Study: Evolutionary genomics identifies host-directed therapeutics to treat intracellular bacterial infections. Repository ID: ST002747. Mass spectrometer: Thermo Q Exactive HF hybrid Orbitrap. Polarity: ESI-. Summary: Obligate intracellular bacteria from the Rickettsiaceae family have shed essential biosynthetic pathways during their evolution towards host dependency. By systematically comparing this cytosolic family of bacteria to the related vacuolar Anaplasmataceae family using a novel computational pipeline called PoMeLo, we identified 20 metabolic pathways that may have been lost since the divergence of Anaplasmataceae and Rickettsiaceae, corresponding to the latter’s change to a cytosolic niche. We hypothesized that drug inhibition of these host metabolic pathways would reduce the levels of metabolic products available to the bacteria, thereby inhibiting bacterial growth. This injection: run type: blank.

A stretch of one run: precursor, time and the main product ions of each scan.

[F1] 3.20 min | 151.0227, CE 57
78.8920[17]|79.9574[49]|105.0170[26]|
131.0134[100]

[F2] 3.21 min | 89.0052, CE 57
51.7685[100]|53.7491[89]|54.4281[81]|
65.2958[96]

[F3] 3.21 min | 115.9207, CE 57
61.4629[4]|63.4886[5]|81.5056[5]|
99.9258[84]|115.9207[100]

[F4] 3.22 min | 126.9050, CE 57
52.4767[1]|73.4453[1]|126.9049[100]

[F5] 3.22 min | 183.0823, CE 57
68.9956[6]|94.9170[7]|112.9856[7]|
136.0709[3]|138.9061[4]|139.0924[92]|
183.0822[100]

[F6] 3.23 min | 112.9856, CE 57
68.9958[100]|112.9854[3]

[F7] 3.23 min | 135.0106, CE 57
125.9286[100]

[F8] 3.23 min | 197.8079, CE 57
61.9882[5]|124.9912[4]|160.8420[37]|
162.8391[100]|197.8080[77]

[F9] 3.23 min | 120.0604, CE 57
61.9884[44]|76.0706[100]|83.9854[34]|
94.8883[35]|101.0437[92]

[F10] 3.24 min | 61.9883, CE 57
61.9883[100]

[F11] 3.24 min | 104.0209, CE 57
50.8577[91]|65.7611[88]|80.0638[100]|
95.2530[90]

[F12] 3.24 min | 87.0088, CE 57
52.0076[63]|56.4803[63]|74.7408[66]|
87.0090[100]

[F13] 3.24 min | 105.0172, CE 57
51.6037[100]

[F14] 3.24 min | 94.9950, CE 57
76.9699[28]|83.9846[15]|94.9948[100]

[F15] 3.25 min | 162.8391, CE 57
92.9958[11]|118.9922[19]|142.9927[4]|
143.0136[3]|162.8391[100]

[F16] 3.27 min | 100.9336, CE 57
99.9258[100]|100.9047[6]|100.9265[7]|
100.9338[10]|101.0434[15]

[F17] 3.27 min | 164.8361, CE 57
56.5027[6]|56.8519[5]|59.5477[6]|
65.3218[5]|66.2110[5]|76.9071[6]|
84.5124[6]|108.7498[6]|153.3312[6]|
164.8362[100]

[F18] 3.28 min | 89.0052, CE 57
62.2176[98]|69.8216[92]|80.7361[100]

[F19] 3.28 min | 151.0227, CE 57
58.0942[21]|82.8020[20]|93.6266[23]|
131.0136[100]

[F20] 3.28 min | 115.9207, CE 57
95.9218[4]|99.9258[100]|115.9206[97]

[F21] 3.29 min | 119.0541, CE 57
75.0643[79]|76.0703[66]|100.0374[100]|
101.0436[91]|119.0541[42]

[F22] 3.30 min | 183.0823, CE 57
68.9958[8]|94.9169[9]|112.9856[7]|
116.9955[3]|138.9072[6]|139.0924[94]|
183.0822[100]

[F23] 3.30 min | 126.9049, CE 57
63.9306[1]|69.7123[1]|85.7090[1]|
126.9050[100]

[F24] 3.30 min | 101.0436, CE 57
73.0487[87]|101.0435[100]

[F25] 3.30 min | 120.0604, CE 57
73.0487[10]|76.0706[91]|100.0373[35]|
101.0215[8]|101.0436[100]|102.0274[4]|
102.0498[17]|120.0605[36]

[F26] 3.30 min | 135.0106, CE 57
50.8424[80]|51.5524[84]|55.2030[78]|
62.4772[77]|69.1951[81]|97.1460[100]

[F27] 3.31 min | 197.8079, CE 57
61.9883[6]|160.8419[43]|162.8391[100]|
197.8080[71]

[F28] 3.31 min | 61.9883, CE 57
61.9883[100]

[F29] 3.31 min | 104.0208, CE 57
57.7630[65]|64.3121[68]|73.6933[73]|
82.1072[78]|82.2296[100]|86.6398[67]|
91.4336[68]

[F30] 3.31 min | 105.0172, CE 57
51.9374[89]|52.0666[83]|52.9648[69]|
53.9789[100]|59.8977[81]|64.0026[73]|
66.0073[83]|68.9013[72]|69.0269[78]|
70.0849[93]|76.1032[71]|77.9897[71]|
78.0580[81]|79.0773[83]|80.0962[78]|
88.0718[79]|89.1103[68]|90.0908[82]|
93.9824[96]|94.0839[87]|96.0666[81]|
103.0087[93]

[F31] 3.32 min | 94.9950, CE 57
68.2017[15]|94.9950[100]

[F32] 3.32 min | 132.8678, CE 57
54.7718[5]|59.6368[6]|64.1249[5]|
67.7678[6]|89.0875[6]|115.9207[19]|
132.8679[100]

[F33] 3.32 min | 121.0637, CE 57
64.8958[26]|77.0740[71]|101.0407[40]|
102.0470[100]

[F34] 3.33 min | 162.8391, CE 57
61.9881[2]|83.1188[2]|92.9957[9]|
118.9924[20]|142.9928[4]|162.8392[100]

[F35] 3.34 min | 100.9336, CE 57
67.9454[9]|72.0422[10]|73.0487[100]|
83.9841[7]|100.9335[29]

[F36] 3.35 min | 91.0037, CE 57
90.4010[100]

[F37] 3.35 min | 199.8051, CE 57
53.0115[4]|67.9098[4]|90.9810[4]|
162.8392[71]|164.8361[75]|165.8318[5]|
199.8050[100]

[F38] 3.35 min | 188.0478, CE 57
61.9883[36]|76.0703[3]|99.9258[15]|
101.0435[12]|115.9204[6]|116.9281[5]|
120.0604[48]|141.8681[100]|159.8787[50]

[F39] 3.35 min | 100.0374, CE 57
61.0353[22]|72.0425[55]|100.0372[100]

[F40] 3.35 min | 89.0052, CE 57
60.6794[100]|81.4506[100]

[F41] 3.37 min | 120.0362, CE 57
61.9885[3]|72.0424[3]|73.0488[9]|
76.0706[93]|100.0374[35]|101.0213[8]|
101.0436[100]|102.0277[6]|102.0498[17]

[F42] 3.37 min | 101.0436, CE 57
73.0486[62]|101.0435[100]

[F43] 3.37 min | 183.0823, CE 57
68.9956[13]|81.9788[4]|83.0233[4]|
94.9173[8]|112.9855[17]|116.9957[6]|
139.0924[93]|145.9098[4]|183.0823[100]

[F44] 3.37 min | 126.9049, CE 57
56.3257[1]|72.4498[1]|126.9049[100]

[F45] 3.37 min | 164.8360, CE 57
50.2348[5]|83.9834[5]|93.1609[6]|
153.7092[5]|164.8360[100]

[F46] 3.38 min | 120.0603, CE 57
73.0486[8]|76.0706[88]|100.0373[34]|
101.0210[5]|101.0435[100]|102.0274[5]|
102.0498[15]|120.0605[37]

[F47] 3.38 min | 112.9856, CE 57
68.9957[100]|112.9857[4]

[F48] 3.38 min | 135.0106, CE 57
64.2768[89]|105.3090[100]

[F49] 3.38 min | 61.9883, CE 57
61.9883[100]

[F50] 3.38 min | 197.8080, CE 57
160.8422[33]|162.8392[100]|197.8081[69]

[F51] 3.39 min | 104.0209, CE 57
69.2483[86]|73.7714[87]|89.5241[100]|
91.4806[86]

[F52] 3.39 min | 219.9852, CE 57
71.0346[4]|73.0487[5]|76.0706[18]|
102.0498[11]|103.9200[9]|117.9351[11]|
132.0056[38]|148.9414[8]|161.9292[5]|
175.9952[100]|202.8865[6]

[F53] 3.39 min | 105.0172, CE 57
65.0054[97]|86.3801[100]

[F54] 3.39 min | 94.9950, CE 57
60.0436[13]|76.9700[17]|94.9950[100]

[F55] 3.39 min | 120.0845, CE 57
73.0488[9]|76.0706[99]|100.0373[34]|
101.0221[9]|101.0435[100]|102.0275[4]|
102.0499[15]

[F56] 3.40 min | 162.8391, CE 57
65.9683[2]|92.9956[11]|104.9162[3]|
118.9249[2]|118.9927[15]|142.9931[4]|
162.8391[100]

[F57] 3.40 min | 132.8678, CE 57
63.6548[5]|67.6804[5]|81.5581[5]|
88.6030[5]|108.3324[6]|114.3598[5]|
115.9207[14]|132.8678[100]

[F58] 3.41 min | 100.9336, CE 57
72.0424[8]|73.0487[100]|100.9337[21]

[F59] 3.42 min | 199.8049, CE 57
80.8840[6]|162.8391[99]|164.8361[90]|
199.8051[100]

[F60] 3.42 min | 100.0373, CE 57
72.0423[74]|74.6022[20]|92.5969[22]|
100.0374[100]
